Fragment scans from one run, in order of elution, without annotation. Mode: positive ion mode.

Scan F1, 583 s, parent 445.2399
strong (>30%): 445.236 341.189 399.232
medium (5-30%): 443.330 198.865 299.141 46.965 95.087 138.911 81.105 395.312 400.252 187.001 242.842 149.132 239.057 149.023 268.815 443.140 145.904 163.918 399.294 216.772 378.109 342.197 357.189 388.214 282.037

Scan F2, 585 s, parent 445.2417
strong (>30%): 445.241 443.335
medium (5-30%): 399.233 400.233 443.298 284.697 242.846 149.019 107.967 342.194 109.891 156.997 90.977 131.005 283.846 274.832 216.922 171.145 210.888 245.079 275.136 344.153 283.148 284.811 387.148 343.932 439.943 443.381

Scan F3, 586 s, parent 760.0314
strong (>30%): 157.120 175.133 117.090 527.345 739.511 756.490 273.215 256.822 758.017 235.172 295.190 235.905 96.086 649.408 222.134 274.164 740.004 132.989 198.865 274.207 177.116 757.470 254.824 757.716 60.076 429.290 685.462 204.122

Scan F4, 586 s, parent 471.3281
strong (>30%): 471.329
medium (5-30%): 123.054 417.349 201.041 184.893 243.075 315.050 383.123 200.964 383.314 176.070 192.903 381.231 428.298 171.205 244.068 138.916 275.974 427.268 469.383 107.974 191.024 334.082 425.331 156.964 426.331 287.121 220.956

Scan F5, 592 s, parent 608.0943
strong (>30%): 605.396 101.097 291.216 389.270 206.889 223.878 135.102 545.369 116.080 525.854 183.105 215.153 200.120 117.095 439.280 157.104 162.109 559.366 383.104 256.820 597.125 234.177 345.234 371.938

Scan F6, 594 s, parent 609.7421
strong (>30%): 609.745 117.090 496.840 114.056 400.761 588.978 222.914 247.934 254.916 588.384 225.106 438.303 208.889 210.887 273.256
medium (5-30%): 185.117 380.239 416.963 284.184 216.922 409.764 506.335 322.699 187.116 409.262

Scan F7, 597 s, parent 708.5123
strong (>30%): 607.389 551.328 495.266 663.455 664.456 552.330
medium (5-30%): 496.268 608.400 439.204 216.924 440.198 226.956 665.456 117.095 90.981 551.399 243.940 705.439 274.875 158.962 497.265 200.953 666.475 553.338 609.394 254.824 310.831 107.966

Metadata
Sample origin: Staphylococcus aureus
Acquired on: maxis
Preparation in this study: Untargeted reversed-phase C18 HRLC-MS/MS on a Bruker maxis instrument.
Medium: CA-MHB
Data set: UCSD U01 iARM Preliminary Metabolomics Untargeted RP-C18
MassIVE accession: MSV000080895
